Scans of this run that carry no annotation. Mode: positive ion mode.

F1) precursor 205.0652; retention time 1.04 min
73.0469 8
100.9298 7
105.0522 5
117.9339 6
118.0766 6
126.0513 5
129.9537 5
144.0815 8
145.9318 12
147.9827 7
156.0383 7
157.8336 7
158.0787 5
163.9376 5
179.0464 6
189.0551 5
203.0457 14
205.0667 100

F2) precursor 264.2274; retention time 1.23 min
62.9661 8
93.0651 6
110.9992 6
134.0908 6
145.0054 6
157.9513 8
158.1866 7
165.0509 6
168.0717 6
179.9746 9
180.0414 7
197.0276 8
204.9250 8
209.1606 7
216.0910 9
217.9412 6
226.9892 6
240.9959 6
242.9030 6
245.9930 6
262.2151 25
264.2295 100

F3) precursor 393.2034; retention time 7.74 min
123.1165 3
139.0422 5
163.1510 5
174.0295 4
257.8604 3
272.9463 4
296.0007 3
301.1699 3
302.8717 3
307.9151 3
309.8950 3
328.1409 3
333.0009 3
341.1201 3
343.3589 4
351.8715 3
356.9073 3
377.0100 3
386.7725 3
386.8978 4
387.8453 3
393.2077 100

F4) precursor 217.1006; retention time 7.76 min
46.9125 31
131.0039 37
134.9400 32
149.0133 36
152.9310 31
172.7899 48
192.9444 44
215.0892 52
215.1263 100

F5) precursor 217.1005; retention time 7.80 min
107.0898 8
109.9949 8
113.9691 9
153.1430 7
154.0236 10
183.9290 8
215.0855 7
215.1299 15
217.1042 100

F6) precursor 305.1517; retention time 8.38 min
59.9517 6
73.0725 5
115.9603 6
137.0920 6
143.9503 8
150.8048 6
160.0947 7
175.1529 8
209.2613 5
235.9092 6
237.1796 5
237.8790 7
247.9322 6
263.0066 6
263.9079 7
264.8950 5
282.9210 6
287.0201 7
303.1803 11
305.1559 100

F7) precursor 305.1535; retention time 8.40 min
62.0721 7
120.0398 7
189.1836 8
206.8866 8
212.0428 6
219.9198 6
220.9304 8
230.9794 8
247.8942 6
247.9161 6
262.1321 7
263.9010 19
265.8835 7
270.1782 8
271.7410 7
281.9037 7
282.0641 7
282.9004 7
283.9626 8
288.9178 8
303.2253 6
305.1550 100

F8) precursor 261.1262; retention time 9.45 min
67.9720 7
135.0580 11
138.0911 8
140.1075 7
141.9108 9
147.1219 7
177.0994 8
178.8093 8
181.1376 8
204.9645 9
206.0230 8
206.9096 12
213.0062 7
216.7699 8
220.1642 7
230.1876 8
231.9398 8
232.1546 13
237.7743 8
243.1786 9
243.7905 11
261.1293 100

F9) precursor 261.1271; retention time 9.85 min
55.0861 3
129.0184 3
130.0718 3
160.0670 4
162.0144 3
175.0765 5
180.1267 3
181.9209 3
189.9457 3
191.9397 3
202.0997 3
203.0373 3
217.9587 3
220.1681 3
220.9869 3
221.9436 3
222.1186 3
232.2489 3
236.0070 3
236.7384 3
243.1324 3
261.1295 100

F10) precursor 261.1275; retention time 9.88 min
52.9533 3
100.0977 3
107.0877 3
122.0634 3
140.0393 3
148.1790 2
161.9662 3
161.9865 3
164.8284 4
177.1685 3
186.8910 4
190.9950 3
195.0322 3
208.0078 4
214.1263 3
219.0325 3
225.0471 3
227.8775 3
236.1140 3
259.1145 3
261.1295 100

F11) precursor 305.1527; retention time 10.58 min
128.0321 71
145.0146 63
159.0460 65
171.1169 86
188.0246 65
188.0601 68
203.1334 62
211.0382 62
216.0232 81
226.0181 100
230.0455 67
257.0014 60
258.9002 56
260.0480 63
261.0375 65
262.1288 68
263.9031 44
276.2313 87
286.7026 79
287.1443 57
287.9272 62

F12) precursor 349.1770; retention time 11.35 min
132.0741 59
152.0679 48
211.0984 45
234.8607 64
238.9873 47
247.7649 45
256.0889 100
275.0211 49
277.0747 48
287.3358 57
291.1582 57
294.0889 61
303.1862 50
324.0642 70
324.8386 45
327.1349 60
329.1973 49
329.3201 45
330.1550 69
345.8890 50
347.1628 51
347.2897 52

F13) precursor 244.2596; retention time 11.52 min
61.0073 7
98.9618 7
157.0992 6
172.1157 6
180.8003 5
223.0567 6
244.2620 100

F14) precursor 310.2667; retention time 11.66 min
90.0181 100
149.0572 67
161.1010 79
185.0021 71
191.1682 73
206.0859 70
252.9115 87
256.1631 59
267.0826 65
273.1176 76
281.0290 67
284.2480 65
288.1572 79
303.8600 71
308.0971 67

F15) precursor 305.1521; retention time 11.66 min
111.0830 10
113.8905 6
149.0256 6
157.0070 8
169.0871 8
177.0544 7
208.8409 9
224.0060 7
238.8867 7
239.8783 7
251.2304 8
257.1006 9
261.9293 8
263.1257 7
263.9044 8
265.9031 8
271.1705 8
287.2862 7
302.2350 7
303.0522 10
305.1555 100

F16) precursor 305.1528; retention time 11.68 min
76.0073 6
81.9946 9
151.1495 8
198.9233 8
200.7775 6
203.0713 6
210.9171 6
219.8580 6
227.8865 7
245.0883 7
245.8883 8
280.8690 6
283.8758 6
305.1571 100

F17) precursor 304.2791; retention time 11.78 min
56.9976 5
60.9404 4
107.9957 4
118.0902 5
121.1282 5
139.0211 4
167.9629 5
172.7977 4
177.8815 4
188.0791 5
210.8185 4
235.8628 4
252.9112 6
253.8997 4
256.2604 7
257.2652 7
262.8433 5
280.8770 6
282.9940 5
290.7440 4
298.0280 4
304.2820 100

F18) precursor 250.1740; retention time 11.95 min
107.0898 34
121.0277 32
122.0590 39
128.9506 32
141.9087 32
148.0385 100
165.0560 33
175.1134 33
184.0749 31
190.9389 53
194.1021 37
198.9346 33
203.9410 38
203.9971 41
205.1614 43
208.9476 46
214.1001 45
216.8084 48
226.9547 87
235.1334 41
239.0993 37
248.1328 36

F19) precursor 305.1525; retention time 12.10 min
148.0369 7
150.0526 7
152.0647 13
153.0713 8
166.0851 11
170.9945 7
190.8846 7
221.9224 7
228.8756 8
241.8828 7
245.0767 9
263.9119 8
264.9170 7
265.8800 8
288.1060 7
289.1781 8
303.1306 100

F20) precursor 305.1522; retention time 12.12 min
109.0491 5
122.0372 7
123.8576 7
124.0770 5
136.0428 7
149.9723 5
151.0295 6
151.0619 8
152.0660 6
162.9021 6
190.8958 7
204.8192 5
222.8546 5
262.1451 5
262.8513 6
263.8881 8
273.0814 6
280.7320 5
290.8359 6
297.8977 7
303.1331 43
305.1560 100

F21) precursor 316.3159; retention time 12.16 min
89.0315 100
106.0862 86
108.0230 83
111.0790 98
124.9946 77
129.0570 77
132.1596 77
144.0962 71
167.0927 62
187.0712 67
208.8788 62
218.1676 65
222.0092 64
228.9005 70
248.9023 65
256.1000 64
257.2384 68
279.1310 68
282.2762 91
293.8910 62
300.2880 67
302.0939 68

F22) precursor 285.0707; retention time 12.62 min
85.0227 7
141.0135 7
142.9821 8
143.1225 6
148.9672 7
154.0159 6
159.9727 8
169.0610 6
176.9907 5
177.1212 7
191.0965 6
207.8783 7
211.1105 5
238.1149 7
241.9974 6
242.0539 35
243.0569 15
261.8581 5
263.8653 6
270.0499 25
271.0916 7
285.0727 100

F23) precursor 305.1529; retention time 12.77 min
125.0921 9
149.0157 9
173.9272 10
182.9717 8
189.1069 7
190.0825 7
202.0172 10
203.0284 7
220.0761 11
233.1046 7
245.0830 23
257.0396 8
261.1468 10
262.8433 7
265.9060 7
271.1964 8
280.8618 7
281.8233 8
283.9725 8
287.1948 7
290.1775 7
305.1562 100

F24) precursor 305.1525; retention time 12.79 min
91.0541 4
100.9818 6
111.1208 4
116.9848 3
117.0667 3
162.9683 4
174.0876 4
178.8227 4
179.0464 3
190.8739 4
195.8223 4
199.2322 5
225.0320 3
226.8990 4
227.8744 3
239.0714 4
243.9212 4
245.0750 9
260.9800 4
263.0548 4
263.9077 4
305.1563 100

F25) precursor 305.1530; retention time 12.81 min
59.0811 3
66.9683 3
119.0173 3
132.9477 3
145.9897 3
203.1651 3
212.2345 3
217.8971 2
239.8725 3
245.0804 10
251.1519 3
253.8782 4
258.3151 3
263.8692 3
263.9048 3
280.1159 3
280.8792 3
281.9042 3
286.9291 2
302.2493 3
303.1358 4
305.1573 100

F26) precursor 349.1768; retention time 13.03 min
108.0519 63
131.0566 62
158.1140 72
213.0502 65
248.8483 54
249.8918 75
255.0434 62
263.1390 51
263.8724 100
268.7086 75
270.0970 72
287.1483 54
301.2950 74
305.0274 66
307.1201 69
310.7198 59
327.3346 54
331.0542 51
333.1725 63
338.7358 96
341.1211 69
346.2611 72

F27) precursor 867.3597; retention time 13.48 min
281.8737 2
351.0807 2
393.6651 3
437.1910 4
438.1696 2
452.2083 3
452.7290 2
453.1673 100
453.2924 3
454.1704 23
454.3440 3
455.1671 14
455.2407 2
456.1783 9
481.7880 3
498.1723 3
521.8771 2
573.1053 3
683.0887 2
693.8415 2
776.2795 2
812.3009 2

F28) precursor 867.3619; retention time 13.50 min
99.0072 2
150.0842 2
245.8954 3
257.7196 2
350.3645 2
367.2003 2
376.9788 3
435.0125 2
450.2206 2
453.1653 100
454.1686 24
455.1658 13
456.1573 2
456.1748 2
606.3258 2
714.3314 2

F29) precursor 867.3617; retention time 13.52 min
86.9533 2
206.9039 3
210.9227 3
226.8149 2
277.0657 2
295.0498 2
332.9503 3
339.6626 2
348.9768 2
399.0144 2
413.7551 2
451.2100 2
452.1660 3
452.2633 3
453.1654 100
454.1679 23
455.1613 12
456.1665 4
457.9580 2
587.4388 2
588.5846 2
787.8849 2

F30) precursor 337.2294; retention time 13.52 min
141.9630 30
142.9774 22
168.9964 26
176.8479 27
185.0129 23
233.1139 35
235.0110 21
239.1616 100
240.1678 20
259.1791 19
301.1874 22
313.1131 19
317.1098 22
335.1475 21
335.2140 23
335.3023 16

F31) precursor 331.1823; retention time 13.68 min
103.0845 3
151.0395 16
152.0436 3
153.1279 3
167.1049 4
177.9291 4
202.8949 4
211.0901 4
232.1208 4
242.9921 3
252.3068 5
261.1305 4
276.9062 4
286.0186 5
293.8983 4
297.8387 4
299.8723 4
311.2136 4
313.8843 4
317.1156 5
327.7117 4
331.1866 100

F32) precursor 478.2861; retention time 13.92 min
82.0468 4
96.0902 5
133.1014 4
135.1149 4
148.0432 6
175.0606 5
175.1580 4
188.0985 5
190.8602 4
194.1713 4
198.0518 4
199.1198 4
209.1028 4
251.2430 4
258.3244 4
301.1565 4
321.3232 5
337.2728 100
338.2768 25
461.4295 7
476.2841 7
478.2928 11

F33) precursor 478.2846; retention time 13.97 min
95.0859 6
135.9173 7
137.1289 5
183.9367 5
244.8541 6
245.2030 6
261.2206 6
271.9277 6
281.7797 6
299.7000 6
321.3244 7
322.3231 6
335.2582 7
336.3176 7
337.2728 100
338.2735 27
374.8178 6
405.3563 6
413.2445 7
437.3777 5
461.4148 8
476.2683 6

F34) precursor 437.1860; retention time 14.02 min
97.0447 8
125.1034 8
151.0639 7
169.1079 7
213.0848 8
232.0820 13
253.7701 9
264.2603 10
279.1305 7
299.2564 8
313.6947 7
336.8662 8
404.8405 8
410.7215 7
411.8104 8
413.1282 7
418.1598 8
421.3589 11
422.3486 9
433.2593 8
435.1761 8
437.1920 100

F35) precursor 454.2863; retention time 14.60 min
155.0057 5
155.0996 5
158.9604 5
173.0749 8
216.0624 20
273.1631 5
282.2735 15
291.0628 5
304.8142 5
313.2718 100
314.2749 17
393.2338 12
394.2485 7
415.3537 6
417.1255 5
434.9294 5
436.2805 25
437.2837 5
451.2218 5
452.1355 5
452.2939 6
454.2911 47

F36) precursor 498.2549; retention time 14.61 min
123.0016 9
144.9857 7
163.0898 7
163.1102 8
167.9756 7
184.0689 20
192.1570 8
236.1484 100
237.1373 13
238.1976 7
314.2864 10
318.0129 9
343.0783 9
425.2377 8
437.1847 8
455.3195 7
472.8382 7
478.2811 8
478.3594 9
481.3678 13
494.0221 9
496.3611 23

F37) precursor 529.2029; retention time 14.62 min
190.1703 4
210.9225 3
224.0057 3
238.1189 6
260.1071 3
272.2069 4
280.1984 4
284.8419 3
292.0950 19
293.0938 3
309.1212 3
349.1141 3
390.3467 3
397.1516 4
420.8578 3
436.3048 3
441.0195 3
443.3088 5
452.2629 3
468.3871 3
526.3239 4
529.2083 100

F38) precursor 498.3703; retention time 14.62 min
97.0406 7
120.0877 6
124.9986 8
151.9947 7
162.1103 6
184.0731 8
191.9365 9
199.1392 7
213.1106 6
217.1040 7
236.1478 100
237.1493 14
313.2784 6
331.1004 7
332.8156 9
394.2653 8
458.2295 6
480.3517 7
493.0011 6
495.5765 7
496.3599 13
498.3762 72

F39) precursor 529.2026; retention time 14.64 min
92.9977 2
105.0313 2
117.0680 2
155.0726 2
190.1211 2
238.1224 7
239.1263 4
240.1712 2
260.1067 3
261.8938 2
292.0942 28
293.0946 3
338.1384 2
380.1937 2
412.7072 2
461.1189 2
467.0660 2
497.6883 2
504.3576 2
510.3380 2
527.3132 3
529.2099 100

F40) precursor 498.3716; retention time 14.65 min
95.0822 5
115.9601 4
144.1053 5
161.8647 5
162.1091 5
184.0711 8
200.1292 4
226.9489 8
236.0159 5
236.0801 5
236.1481 65
236.1855 5
237.1493 9
238.1458 5
318.1875 5
393.2783 5
411.2569 5
424.7626 5
426.2776 5
480.3642 8
496.3632 7
498.3778 100

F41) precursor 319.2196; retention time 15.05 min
95.0882 7
127.0389 7
168.9657 6
181.1085 6
191.1905 8
208.9447 7
209.8059 7
215.1149 6
240.2209 7
258.1328 8
260.2476 6
281.2696 7
283.0148 7
293.8983 7
300.2008 6
301.8860 6
308.1184 6
311.0917 7
317.2085 7
317.2974 8
317.3317 8
319.2243 100

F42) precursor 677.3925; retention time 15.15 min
163.0749 3
192.0691 5
259.1919 4
273.0024 3
276.1984 4
300.9353 3
313.2962 4
316.9708 4
381.1335 4
388.9444 4
390.2802 4
394.1866 4
419.3136 4
437.2619 4
440.2428 5
449.8032 5
460.2815 4
537.3356 4
576.4695 3
578.3443 4
675.3546 5
677.3979 100

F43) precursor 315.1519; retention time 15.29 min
54.9680 6
65.0713 8
137.9627 6
144.0219 7
168.1388 6
171.0037 22
189.0471 6
206.9271 6
254.1002 6
290.8736 7
302.0001 7
310.6917 6
312.3181 6
312.6805 7
312.8143 6
313.1769 9
313.2339 100
315.1558 65

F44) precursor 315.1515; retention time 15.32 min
142.8846 20
168.9214 21
171.0020 62
175.0131 23
181.1912 22
183.0419 28
184.9398 25
191.1186 20
198.8614 22
246.1019 24
249.9637 21
277.2115 23
281.0389 25
287.9308 20
291.8891 20
293.8954 23
295.1763 22
295.2413 26
299.8246 21
312.6941 22
313.1659 20
313.2338 100

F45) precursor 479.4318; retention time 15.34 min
197.1669 5
217.1070 5
218.9615 5
226.1439 5
254.2013 6
272.2399 5
277.2877 5
295.0599 4
321.2480 4
321.3351 9
322.3373 8
337.1415 5
351.8381 5
421.3551 13
423.3694 7
430.2811 4
439.1867 5
461.4270 25
462.4342 16
477.1899 5
477.4367 5
479.4366 100

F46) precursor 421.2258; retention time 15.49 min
83.8684 9
109.1028 7
120.9768 6
149.0275 7
177.1571 8
211.1476 6
251.1380 6
268.8769 6
275.1961 8
288.9101 8
321.1321 6
321.2363 6
350.1106 7
356.8688 6
375.1872 7
376.2327 6
405.3636 8
414.1385 7
414.2276 7
419.2188 7
421.2308 100

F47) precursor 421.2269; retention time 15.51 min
107.0812 10
109.0946 8
140.9944 8
163.1447 10
166.0592 11
176.8607 9
209.0129 9
211.0552 8
215.9614 7
221.0541 9
227.1472 8
251.0499 10
272.2262 8
311.2379 7
321.1330 7
321.1652 7
333.1638 9
337.1646 9
350.1146 8
351.1843 10
370.1885 10
421.2316 100

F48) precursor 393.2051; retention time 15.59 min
131.0699 67
198.1376 80
216.9221 68
299.0801 78
309.0125 83
310.1787 100
312.1202 80
313.0704 81
342.2458 65
349.1994 67
350.1448 93
377.3074 74
378.7276 65
379.2933 98
391.2397 67
391.2672 72
391.3034 87

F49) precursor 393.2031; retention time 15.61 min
83.9470 75
123.1143 73
125.1366 90
126.1316 86
142.8488 100
155.0112 76
189.1643 75
201.8333 83
206.8549 86
235.2365 90
253.1834 71
255.0141 71
277.0886 80
289.7944 98
295.9424 78
301.7158 73
303.2181 86
304.1546 73
327.1428 76
346.0934 81
373.7167 88
390.2462 90

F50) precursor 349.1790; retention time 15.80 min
93.9849 5
111.1185 5
181.0973 5
204.8475 7
211.1278 6
234.9711 6
241.1497 5
248.1699 6
289.2323 6
349.1811 100

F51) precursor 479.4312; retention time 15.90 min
168.0690 8
173.0833 7
225.1411 16
253.7796 10
261.1340 8
303.1840 8
319.0581 7
322.3194 9
337.2827 7
366.2521 8
398.4622 8
411.0030 9
421.3651 17
422.3605 10
423.3871 10
426.7218 8
461.4265 56
462.4261 29
463.4377 10
467.9744 11
473.3243 7
479.4371 100

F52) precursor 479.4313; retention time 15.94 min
96.9795 7
99.0663 7
125.1103 8
131.0671 7
167.0632 7
173.0718 9
282.9929 8
321.3121 11
322.3319 8
336.1414 7
348.3917 9
421.3617 9
422.3667 11
423.3532 10
428.1803 8
428.2956 8
430.3122 8
461.4203 41
462.4283 39
463.4286 10
464.3235 8
479.4365 100

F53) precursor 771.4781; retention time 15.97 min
158.9657 9
184.0773 8
218.1670 7
226.9497 14
301.1395 12
313.2715 8
316.1102 7
341.1129 8
353.1983 7
442.8272 9
493.3285 7
497.2131 9
497.3420 7
510.5087 9
575.4948 7
703.9492 10
710.0563 7
724.8181 8
751.5253 10
766.4618 9
767.5256 7
771.4854 100

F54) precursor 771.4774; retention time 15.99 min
184.0778 7
226.9623 9
266.8717 6
277.2254 5
294.9342 5
301.1402 12
309.8644 7
366.8814 6
381.1265 5
382.0791 5
430.1463 6
450.2053 6
455.2831 6
473.0392 6
496.9304 5
498.8876 5
645.3503 5
661.1863 6
742.2584 5
767.5019 7
769.5985 8
771.4851 100

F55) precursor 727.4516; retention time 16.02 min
238.9141 4
256.8929 4
299.1216 5
301.1450 16
302.1447 5
303.1523 5
304.1442 4
312.2189 5
367.2196 4
375.3311 5
382.1908 5
408.7498 6
467.3087 7
527.3837 4
545.5696 6
545.7371 5
580.3942 6
589.3424 4
630.2589 6
634.1523 4
723.5804 4
727.4603 100

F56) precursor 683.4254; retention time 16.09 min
236.1479 3
255.9053 3
265.1508 3
265.9681 3
271.1575 3
273.1440 3
337.1475 2
350.8684 2
391.1932 3
423.2710 2
509.5698 2
515.0930 3
540.9731 3
555.8649 3
570.9731 3
577.1439 3
596.6766 2
658.1897 2
662.5013 2
672.0901 3
681.5003 3
683.4344 100

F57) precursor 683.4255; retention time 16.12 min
173.0807 3
176.9275 3
184.0668 3
191.1216 3
243.1138 3
249.1528 3
255.9118 3
256.9987 4
259.1089 3
352.2943 3
353.0643 3
353.4047 3
377.2659 3
424.4268 3
529.7507 4
530.6444 3
597.2968 3
606.3129 3
620.5641 4
643.0109 3
679.4999 3
683.4335 100

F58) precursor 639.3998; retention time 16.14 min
152.0659 2
167.0974 3
207.1329 3
241.9882 3
245.1348 2
257.1451 3
285.0436 3
286.8139 3
343.8756 2
385.0875 2
458.2724 2
475.2917 2
484.1280 2
505.1981 3
511.0035 2
559.8461 3
564.9437 2
565.9755 3
602.0311 3
636.8738 3
636.9977 5
639.4073 100

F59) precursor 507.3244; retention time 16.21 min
127.0409 11
184.0774 11
219.0676 10
243.1166 16
287.1377 8
291.2773 10
307.0393 10
307.9258 10
337.2788 9
367.1208 10
375.3311 9
422.4235 9
445.7893 8
449.3516 9
454.7429 9
459.2445 9
465.2611 10
467.3499 9
475.4091 9
492.3621 8
505.4451 8
507.3312 100

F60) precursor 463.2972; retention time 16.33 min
128.0681 3
224.1190 4
243.1165 4
267.1897 4
277.0490 4
288.8399 4
295.0975 4
309.0408 4
327.8742 3
332.1516 3
337.1592 4
354.9923 3
358.6882 3
361.2750 4
378.2169 5
392.2249 3
392.8755 4
393.2070 3
395.2501 3
396.1251 4
397.2946 5
463.3016 100

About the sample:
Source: Peltigera hymenina (lichen)
Mass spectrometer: maXis
Extract: 50:50 acetonitrile/water
Material: lichen surface scrape
Method: UHPLC C18, Maxis Q-TOF, positive ESI
Title: Peltigera sp Lichen Average Surface Scrape
